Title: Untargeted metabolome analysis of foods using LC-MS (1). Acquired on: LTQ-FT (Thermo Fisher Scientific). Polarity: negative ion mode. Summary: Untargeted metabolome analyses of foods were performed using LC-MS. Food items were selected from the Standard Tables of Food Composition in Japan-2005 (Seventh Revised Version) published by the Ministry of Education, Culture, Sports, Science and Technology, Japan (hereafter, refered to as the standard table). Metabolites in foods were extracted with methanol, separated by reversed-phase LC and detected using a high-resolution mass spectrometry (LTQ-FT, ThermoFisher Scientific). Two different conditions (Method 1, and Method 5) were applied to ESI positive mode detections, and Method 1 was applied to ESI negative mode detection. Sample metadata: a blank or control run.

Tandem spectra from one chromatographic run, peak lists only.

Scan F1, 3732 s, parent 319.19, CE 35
peak_mz <- c(145.11, 181.09, 239.13, 241.24, 257.23, 259.22, 261.36, 272.96, 274.74, 275.40, 283.29, 285.29, 291.01, 292.31, 297.14, 301.20, 302.13)
I <- c(1, 3, 1, 13, 11, 1, 3, 2, 2, 1, 9, 3, 1, 1, 1, 100, 1)

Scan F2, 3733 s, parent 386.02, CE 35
peak_mz <- c(201.22, 273.12, 274.55, 286.22, 294.67, 308.30, 314.19, 323.37, 324.79, 339.19, 340.07, 341.28, 342.25, 343.58, 348.18, 349.39, 350.22, 367.26, 368.21, 369.19, 371.33, 377.16)
I <- c(2, 3, 3, 4, 2, 5, 2, 11, 5, 4, 4, 10, 9, 4, 3, 17, 100, 52, 16, 5, 2, 6)

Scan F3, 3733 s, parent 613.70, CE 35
peak_mz <- c(241.30, 293.01, 370.89, 471.14, 490.98, 515.79, 521.16, 539.10, 545.00, 546.16, 555.27, 555.89, 567.19, 568.48, 569.51, 576.02, 577.25, 577.96, 595.36, 596.25, 604.37, 609.10)
I <- c(8, 38, 14, 11, 12, 6, 19, 16, 35, 13, 8, 23, 100, 44, 19, 14, 38, 19, 41, 59, 8, 7)

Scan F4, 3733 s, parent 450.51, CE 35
peak_mz <- c(251.01, 266.05, 267.05, 315.33, 331.12, 350.24, 355.25, 391.25, 404.11, 405.61, 406.31, 407.08, 410.46, 412.03, 412.93, 414.32, 415.51, 423.30, 431.83, 432.55, 441.28, 450.35)
I <- c(14, 16, 16, 17, 18, 18, 17, 17, 66, 53, 50, 19, 16, 15, 22, 100, 24, 15, 91, 40, 17, 18)

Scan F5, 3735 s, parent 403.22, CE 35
peak_mz <- c(154.12, 263.20, 275.36, 279.20, 303.36, 307.14, 311.13, 315.23, 335.08, 339.21, 343.31, 347.06, 356.96, 357.96, 359.15, 365.36, 367.34, 369.07, 375.21, 385.27, 400.87, 402.93)
I <- c(13, 11, 9, 10, 24, 13, 8, 10, 7, 11, 23, 7, 69, 17, 17, 8, 19, 6, 9, 100, 11, 25)

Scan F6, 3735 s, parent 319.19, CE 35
peak_mz <- c(152.97, 185.34, 225.17, 241.14, 257.35, 273.21, 275.02, 276.23, 283.27, 284.06, 299.11, 301.18)
I <- c(2, 3, 2, 9, 11, 2, 2, 1, 5, 1, 1, 100)

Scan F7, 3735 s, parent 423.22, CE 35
peak_mz <- c(135.26, 152.91, 196.98, 269.20, 293.98, 319.34, 327.08, 329.18, 331.44, 355.06, 359.66, 365.01, 367.19, 377.25, 377.93, 379.18, 380.12, 386.27, 387.59, 401.22, 405.06, 423.47)
I <- c(18, 10, 10, 11, 13, 30, 19, 13, 9, 17, 15, 28, 10, 14, 43, 28, 45, 55, 15, 24, 100, 16)

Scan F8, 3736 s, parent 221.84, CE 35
peak_mz <- c(82.93, 92.98, 127.05, 138.06, 139.02, 149.69, 153.13, 163.02, 166.94, 175.14, 177.51, 179.14, 181.03, 185.05, 185.89, 192.98, 199.63, 202.99, 203.97, 205.29, 206.79)
I <- c(4, 2, 2, 10, 1, 7, 6, 13, 2, 2, 11, 3, 5, 6, 3, 7, 10, 21, 100, 13, 1)

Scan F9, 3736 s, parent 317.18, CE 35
peak_mz <- c(146.88, 221.32, 226.82, 237.29, 255.27, 271.13, 272.88, 281.21, 299.26, 301.21)
I <- c(2, 2, 1, 1, 3, 3, 2, 12, 100, 3)

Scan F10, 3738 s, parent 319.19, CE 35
peak_mz <- c(205.13, 241.08, 247.15, 249.03, 257.27, 265.71, 273.90, 274.94, 283.13, 301.21, 302.84)
I <- c(1, 6, 1, 1, 9, 1, 1, 5, 12, 100, 2)

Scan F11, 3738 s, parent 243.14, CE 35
peak_mz <- c(74.72, 76.75, 92.96, 129.08, 181.21, 183.06, 189.28, 195.15, 197.26, 199.09, 207.12, 208.88, 213.21, 215.04, 225.17, 226.01, 227.14)
I <- c(11, 3, 12, 3, 5, 30, 1, 2, 10, 72, 10, 3, 3, 6, 83, 3, 100)

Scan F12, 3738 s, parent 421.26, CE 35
peak_mz <- c(139.05, 274.94, 325.42, 332.78, 333.73, 335.27, 339.45, 348.27, 357.20, 366.20, 375.23, 376.34, 377.20, 384.71, 385.44, 386.27, 389.64, 391.28, 403.28, 403.89, 405.16, 412.02)
I <- c(9, 36, 63, 8, 15, 8, 14, 23, 50, 10, 62, 19, 35, 8, 21, 64, 13, 12, 100, 13, 27, 11)

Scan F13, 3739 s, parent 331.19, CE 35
peak_mz <- c(181.35, 215.30, 229.11, 234.96, 237.24, 263.24, 269.29, 271.33, 285.12, 287.35, 293.09, 295.16, 296.99, 303.25, 311.06, 313.27, 315.35)
I <- c(2, 3, 6, 13, 1, 2, 7, 2, 3, 2, 2, 5, 4, 2, 4, 100, 2)

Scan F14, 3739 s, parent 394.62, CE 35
peak_mz <- c(168.09, 193.17, 197.68, 239.53, 288.31, 299.37, 315.25, 318.55, 321.83, 331.20, 348.83, 350.26, 351.22, 356.13, 357.98, 358.88, 365.41, 375.05, 376.08, 377.18, 386.01)
I <- c(12, 10, 5, 18, 8, 19, 9, 14, 8, 38, 17, 18, 38, 36, 4, 17, 7, 3, 54, 100, 9)

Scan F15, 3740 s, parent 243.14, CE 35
peak_mz <- c(74.72, 92.94, 114.83, 127.02, 128.68, 143.05, 157.04, 165.19, 175.01, 181.30, 183.19, 197.28, 199.13, 201.23, 207.07, 215.21, 225.14, 225.95, 227.08)
I <- c(5, 8, 2, 4, 1, 4, 2, 2, 2, 1, 36, 12, 83, 3, 11, 7, 87, 8, 100)

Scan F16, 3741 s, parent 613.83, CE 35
peak_mz <- c(243.09, 271.30, 282.08, 422.64, 423.40, 484.10, 495.09, 515.60, 539.52, 542.57, 551.36, 554.00, 559.15, 561.97, 567.41, 569.25, 573.72, 578.17, 594.91, 595.98, 604.44, 609.67)
I <- c(21, 14, 13, 19, 40, 23, 19, 18, 20, 20, 31, 32, 13, 14, 17, 25, 40, 21, 37, 15, 100, 19)

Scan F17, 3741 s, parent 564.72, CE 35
peak_mz <- c(217.21, 263.76, 297.20, 336.39, 420.21, 428.78, 444.95, 468.13, 476.18, 490.91, 496.29, 504.55, 518.95, 520.20, 521.43, 528.33, 529.12, 545.89, 547.09, 558.07, 562.81, 564.71)
I <- c(26, 30, 16, 18, 29, 24, 21, 23, 65, 44, 100, 23, 80, 34, 50, 63, 20, 46, 51, 39, 17, 27)

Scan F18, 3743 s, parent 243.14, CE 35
peak_mz <- c(74.90, 86.91, 92.91, 94.56, 128.99, 138.99, 151.22, 157.94, 164.98, 170.91, 174.90, 182.35, 183.18, 189.25, 197.22, 199.16, 207.12, 215.01, 223.30, 225.10, 225.82, 227.10)
I <- c(6, 3, 7, 2, 6, 6, 3, 2, 2, 3, 2, 6, 64, 3, 9, 100, 6, 10, 9, 85, 18, 95)

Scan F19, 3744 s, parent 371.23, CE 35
peak_mz <- c(169.08, 171.10, 223.45, 231.41, 234.90, 269.18, 277.17, 289.09, 297.44, 301.37, 311.10, 313.28, 325.20, 327.29, 328.09, 333.04, 334.64, 335.30, 339.42, 353.20, 353.91, 355.21)
I <- c(2, 4, 3, 3, 1, 1, 5, 2, 4, 3, 3, 2, 5, 6, 5, 3, 1, 7, 2, 100, 2, 6)

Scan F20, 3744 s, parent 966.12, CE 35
peak_mz <- c(613.73, 703.52, 805.99, 827.23, 850.17, 864.70, 901.61, 907.12, 909.43, 926.73, 947.69, 966.12)
I <- c(19, 27, 100, 28, 56, 24, 11, 28, 14, 70, 6, 37)

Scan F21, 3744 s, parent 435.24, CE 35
peak_mz <- c(184.93, 277.29, 285.03, 286.16, 286.94, 304.84, 339.16, 343.42, 353.10, 368.48, 372.21, 381.68, 387.98, 389.19, 391.32, 397.19, 399.20, 400.18, 417.26, 418.19, 419.22, 420.17)
I <- c(15, 11, 11, 9, 7, 17, 8, 16, 27, 9, 7, 8, 7, 18, 11, 15, 32, 19, 100, 15, 6, 15)

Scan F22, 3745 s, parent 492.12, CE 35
peak_mz <- c(193.33, 293.49, 341.23, 356.08, 362.35, 429.32, 431.07, 432.14, 436.30, 445.42, 446.37, 448.45, 454.16, 455.49, 456.26, 463.20, 463.97, 465.17, 470.64, 473.94, 475.50, 476.90)
I <- c(7, 4, 3, 4, 7, 11, 4, 5, 20, 100, 64, 12, 21, 8, 58, 5, 13, 5, 7, 25, 7, 4)

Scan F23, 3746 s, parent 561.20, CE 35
peak_mz <- c(526.13, 544.14)
I <- c(44, 100)

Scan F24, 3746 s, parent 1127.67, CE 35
peak_mz <- c(994.94, 1081.96, 1091.51, 1095.63, 1110.16, 1112.24, 1127.38)
I <- c(49, 92, 23, 42, 12, 33, 100)

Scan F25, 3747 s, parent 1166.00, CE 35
peak_mz <- c(934.30, 1005.96, 1073.19, 1097.52, 1101.78, 1129.15, 1130.71, 1147.20)
I <- c(4, 100, 7, 2, 4, 11, 3, 2)

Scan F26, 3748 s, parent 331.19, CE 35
peak_mz <- c(201.05, 215.06, 217.01, 232.34, 235.06, 255.41, 268.18, 269.18, 271.49, 273.21, 285.11, 287.19, 295.33, 297.23, 299.31, 304.36, 310.95, 313.25, 314.11, 315.23, 323.05)
I <- c(3, 1, 1, 2, 9, 2, 1, 5, 1, 3, 4, 6, 11, 2, 1, 1, 1, 100, 2, 3, 1)

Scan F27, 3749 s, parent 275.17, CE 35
peak_mz <- c(231.03, 257.17, 259.08)
I <- c(2, 100, 4)

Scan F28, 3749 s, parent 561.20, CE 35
peak_mz <- c(168.93, 299.24, 302.32, 303.05, 347.25, 381.47, 472.29, 492.94, 497.85, 499.44, 505.88, 507.38, 515.02, 517.50, 525.21, 529.43, 533.66, 538.29, 541.32, 542.96, 543.84, 551.66)
I <- c(17, 14, 18, 46, 20, 24, 16, 100, 16, 44, 44, 29, 96, 31, 38, 17, 45, 20, 24, 60, 33, 16)

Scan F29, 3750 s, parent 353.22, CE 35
peak_mz <- c(181.21, 183.08, 195.16, 209.21, 243.17, 245.66, 259.26, 281.06, 283.30, 285.13, 291.31, 295.24, 296.90, 307.12, 309.19, 310.17, 314.96, 316.04, 317.20, 335.28, 336.15, 337.22)
I <- c(2, 2, 3, 1, 1, 2, 9, 2, 2, 1, 2, 3, 2, 6, 17, 2, 5, 1, 10, 100, 2, 16)

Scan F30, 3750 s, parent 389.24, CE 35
peak_mz <- c(247.05, 253.01, 261.05, 275.25, 289.06, 292.95, 303.34, 317.41, 321.22, 325.42, 337.24, 343.21, 345.40, 347.14, 351.07, 352.22, 353.34, 371.24, 372.12, 373.33, 375.01, 380.12)
I <- c(4, 5, 4, 4, 14, 4, 6, 4, 6, 6, 4, 28, 7, 9, 5, 5, 17, 100, 5, 5, 12, 5)

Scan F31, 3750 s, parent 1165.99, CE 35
peak_mz <- c(811.43, 906.27, 1005.95, 1120.10)
I <- c(11, 3, 100, 5)

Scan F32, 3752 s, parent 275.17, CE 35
peak_mz <- c(231.06, 257.20, 259.07)
I <- c(1, 100, 3)

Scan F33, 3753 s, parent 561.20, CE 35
peak_mz <- c(202.18, 271.62, 275.25, 304.07, 354.33, 359.24, 439.00, 475.52, 483.44, 486.97, 498.23, 507.59, 515.05, 515.71, 518.87, 524.37, 525.37, 530.93, 541.94, 543.21, 543.88, 545.14)
I <- c(18, 35, 44, 23, 18, 37, 23, 23, 32, 56, 63, 70, 56, 30, 24, 43, 36, 49, 18, 100, 43, 31)

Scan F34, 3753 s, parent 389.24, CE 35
peak_mz <- c(252.84, 261.22, 273.29, 275.10, 289.41, 291.15, 301.06, 309.62, 317.37, 329.35, 343.16, 343.89, 345.13, 347.06, 351.54, 353.26, 358.94, 361.13, 371.20, 371.97, 374.14, 380.24)
I <- c(8, 19, 9, 9, 8, 6, 7, 7, 9, 12, 41, 7, 8, 25, 14, 22, 6, 8, 100, 10, 7, 7)

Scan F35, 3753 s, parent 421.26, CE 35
peak_mz <- c(185.20, 247.26, 320.30, 321.53, 325.35, 333.42, 339.32, 357.30, 359.12, 363.05, 367.40, 375.34, 376.23, 377.26, 383.90, 385.14, 386.07, 394.02, 403.32, 404.09, 411.90, 421.31)
I <- c(13, 10, 11, 16, 63, 17, 41, 100, 33, 14, 40, 84, 12, 81, 18, 75, 12, 10, 44, 34, 14, 17)

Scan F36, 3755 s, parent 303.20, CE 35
peak_mz <- c(257.10, 259.31, 285.20, 287.12)
I <- c(2, 1, 100, 2)

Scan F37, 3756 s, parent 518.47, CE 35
peak_mz <- c(175.06, 295.23, 333.82, 389.07, 413.83, 423.85, 429.15, 434.11, 434.89, 446.92, 450.18, 451.39, 455.53, 471.20, 472.24, 475.12, 480.44, 482.09, 491.91, 495.31, 500.33, 509.59)
I <- c(11, 8, 8, 7, 5, 12, 9, 20, 5, 14, 4, 13, 5, 8, 81, 6, 13, 100, 9, 49, 40, 16)

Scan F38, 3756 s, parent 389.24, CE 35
peak_mz <- c(171.06, 189.98, 233.04, 247.11, 248.01, 259.12, 261.25, 275.30, 277.39, 289.12, 293.04, 299.17, 319.16, 321.01, 327.10, 331.11, 343.13, 345.23, 346.89, 353.27, 371.30, 372.11)
I <- c(5, 7, 5, 6, 5, 10, 6, 8, 13, 20, 22, 5, 8, 9, 7, 12, 25, 11, 16, 47, 100, 12)

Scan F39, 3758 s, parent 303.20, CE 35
peak_mz <- c(241.19, 259.17, 267.14, 285.23, 287.37)
I <- c(1, 4, 1, 100, 4)

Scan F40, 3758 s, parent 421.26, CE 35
peak_mz <- c(198.92, 200.99, 267.01, 271.14, 309.43, 324.54, 325.32, 339.43, 341.41, 349.46, 352.82, 357.35, 359.12, 363.41, 375.13, 376.57, 377.26, 377.97, 385.17, 386.06, 403.10, 404.24)
I <- c(13, 17, 6, 8, 7, 6, 47, 10, 17, 15, 7, 75, 7, 16, 100, 7, 33, 7, 6, 36, 52, 36)

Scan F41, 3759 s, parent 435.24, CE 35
peak_mz <- c(239.29, 261.23, 304.97, 335.38, 339.13, 341.33, 345.35, 347.27, 372.01, 376.90, 379.12, 387.18, 389.38, 390.08, 391.00, 398.24, 399.62, 400.36, 406.22, 417.15, 418.11, 419.17)
I <- c(20, 14, 17, 39, 15, 13, 9, 9, 10, 8, 9, 13, 52, 9, 60, 8, 33, 12, 21, 100, 24, 26)

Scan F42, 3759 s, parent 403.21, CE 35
peak_mz <- c(157.05, 201.08, 213.19, 247.18, 275.28, 287.02, 289.28, 295.17, 301.43, 303.20, 305.08, 306.86, 307.66, 311.02, 315.49, 343.30, 357.08, 359.14, 367.13, 384.90, 385.58, 387.00)
I <- c(9, 6, 6, 9, 7, 11, 16, 6, 9, 7, 9, 16, 8, 14, 6, 20, 71, 60, 100, 37, 49, 7)

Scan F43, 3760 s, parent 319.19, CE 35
peak_mz <- c(241.24, 257.24, 259.23, 273.07, 274.94, 283.21, 285.21, 301.18, 303.20)
I <- c(10, 10, 1, 2, 2, 6, 3, 100, 2)

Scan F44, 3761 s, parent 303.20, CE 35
peak_mz <- c(146.82, 223.09, 241.28, 245.90, 257.05, 259.24, 267.36, 285.27, 287.40)
I <- c(2, 2, 1, 1, 3, 2, 4, 100, 2)

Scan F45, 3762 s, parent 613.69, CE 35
peak_mz <- c(303.40, 367.11, 396.31, 440.43, 507.05, 517.17, 519.83, 530.26, 539.25, 540.35, 550.15, 562.00, 567.00, 567.85, 568.98, 569.86, 570.65, 577.18, 589.96, 594.15, 595.37, 597.13)
I <- c(13, 13, 16, 17, 34, 20, 19, 16, 15, 24, 13, 21, 100, 30, 42, 27, 14, 54, 79, 18, 61, 37)

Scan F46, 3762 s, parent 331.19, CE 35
peak_mz <- c(215.26, 217.01, 234.96, 235.86, 237.29, 253.14, 269.28, 274.41, 275.10, 284.94, 285.75, 287.15, 295.16, 297.39, 311.02, 313.28, 314.12, 315.32)
I <- c(3, 4, 11, 3, 1, 1, 5, 1, 1, 7, 3, 4, 11, 4, 3, 100, 4, 5)

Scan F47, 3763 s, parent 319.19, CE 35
peak_mz <- c(207.34, 225.28, 229.21, 241.16, 256.21, 257.25, 275.12, 283.25, 285.24, 301.27, 303.09)
I <- c(2, 1, 1, 9, 1, 12, 2, 9, 4, 100, 2)

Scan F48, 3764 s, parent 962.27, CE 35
peak_mz <- c(779.93, 780.62, 863.63, 876.65, 890.70, 899.52, 915.98, 943.58)
I <- c(30, 87, 29, 100, 26, 15, 11, 45)

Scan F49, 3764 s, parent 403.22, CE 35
peak_mz <- c(191.12, 219.32, 251.05, 274.70, 297.60, 300.96, 303.15, 306.96, 315.62, 323.42, 335.18, 339.06, 340.27, 343.35, 351.30, 357.14, 359.09, 359.82, 367.17, 379.47, 385.29, 387.65)
I <- c(17, 17, 14, 20, 13, 18, 25, 23, 18, 13, 11, 11, 17, 47, 11, 96, 25, 10, 99, 12, 100, 12)

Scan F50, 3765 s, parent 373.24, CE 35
peak_mz <- c(122.94, 187.06, 231.14, 241.13, 244.99, 259.20, 276.93, 287.46, 302.06, 305.10, 313.20, 327.22, 328.87, 329.52, 335.85, 337.30, 344.85, 346.13, 353.94, 355.28, 357.36, 358.10)
I <- c(3, 3, 3, 6, 2, 3, 2, 5, 3, 2, 2, 26, 17, 4, 2, 11, 5, 3, 4, 100, 8, 2)

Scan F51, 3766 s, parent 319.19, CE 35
peak_mz <- c(207.15, 241.22, 257.26, 274.75, 283.23, 285.15, 299.13, 301.28)
I <- c(1, 14, 15, 1, 15, 1, 1, 100)

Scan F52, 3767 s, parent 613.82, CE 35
peak_mz <- c(281.66, 287.39, 323.93, 401.34, 416.26, 456.97, 490.15, 517.23, 526.26, 527.67, 529.82, 534.25, 537.29, 551.19, 553.02, 567.61, 576.95, 585.47, 593.30, 595.44, 596.44, 604.33)
I <- c(40, 20, 18, 21, 46, 51, 35, 51, 24, 26, 37, 32, 34, 36, 28, 26, 22, 21, 19, 100, 89, 47)

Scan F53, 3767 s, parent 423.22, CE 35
peak_mz <- c(197.93, 236.06, 282.86, 310.81, 327.23, 329.79, 342.65, 350.40, 353.18, 359.18, 359.87, 361.00, 377.34, 379.51, 385.12, 387.21, 388.09, 403.49, 404.91, 405.97, 407.02, 413.30)
I <- c(16, 34, 10, 14, 20, 59, 17, 14, 35, 29, 11, 23, 11, 89, 100, 68, 99, 9, 90, 16, 17, 41)

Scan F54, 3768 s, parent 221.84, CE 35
peak_mz <- c(111.29, 121.04, 121.94, 123.27, 126.80, 135.23, 150.18, 150.93, 173.77, 175.06, 177.41, 183.16, 185.02, 193.13, 202.07, 203.10, 203.91, 205.24, 221.97)
I <- c(5, 21, 2, 11, 3, 6, 7, 3, 3, 13, 25, 6, 9, 12, 5, 40, 100, 18, 42)

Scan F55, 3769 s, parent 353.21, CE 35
peak_mz <- c(157.05, 168.88, 227.15, 255.19, 257.92, 259.18, 284.78, 291.20, 293.43, 307.11, 309.13, 310.59, 315.05, 316.10, 317.18, 318.12, 334.75, 335.35, 336.53, 337.29)
I <- c(1, 1, 3, 3, 1, 7, 1, 6, 5, 2, 12, 1, 4, 6, 7, 3, 9, 100, 6, 12)

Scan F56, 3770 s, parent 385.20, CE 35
peak_mz <- c(113.03, 195.09, 229.25, 243.34, 258.10, 267.02, 291.35, 297.28, 299.46, 311.09, 313.27, 316.99, 322.28, 335.26, 339.14, 341.28, 343.10, 349.28, 353.33, 356.12, 365.21, 367.27)
I <- c(3, 3, 4, 5, 5, 3, 4, 4, 8, 8, 4, 3, 3, 5, 25, 33, 10, 34, 5, 7, 7, 100)

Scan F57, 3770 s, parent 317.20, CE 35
peak_mz <- c(192.73, 221.11, 239.19, 255.22, 266.96, 271.06, 273.03, 273.91, 281.26, 283.18, 299.21)
I <- c(1, 2, 1, 2, 1, 3, 1, 1, 14, 3, 100)

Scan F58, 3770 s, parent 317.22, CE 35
peak_mz <- c(221.26, 227.05, 239.08, 255.23, 257.18, 259.13, 270.98, 273.25, 281.14, 283.14, 299.23, 301.31)
I <- c(1, 1, 2, 1, 3, 1, 3, 1, 7, 4, 100, 2)

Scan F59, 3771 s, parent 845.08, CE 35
peak_mz <- c(460.31, 512.43, 539.53, 629.27, 680.85, 699.57, 715.10, 725.50, 731.71, 753.21, 756.37, 757.70, 760.35, 814.71, 826.90)
I <- c(10, 100, 22, 42, 8, 11, 22, 11, 82, 55, 11, 53, 90, 87, 14)

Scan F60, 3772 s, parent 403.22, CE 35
peak_mz <- c(233.08, 245.12, 261.01, 275.32, 289.07, 299.15, 303.33, 306.96, 310.91, 331.43, 335.09, 339.60, 343.21, 349.38, 357.21, 358.98, 367.10, 372.83, 374.52, 383.25, 385.20, 393.99)
I <- c(5, 10, 7, 9, 38, 8, 15, 24, 10, 6, 6, 28, 39, 7, 32, 44, 66, 6, 8, 11, 100, 19)
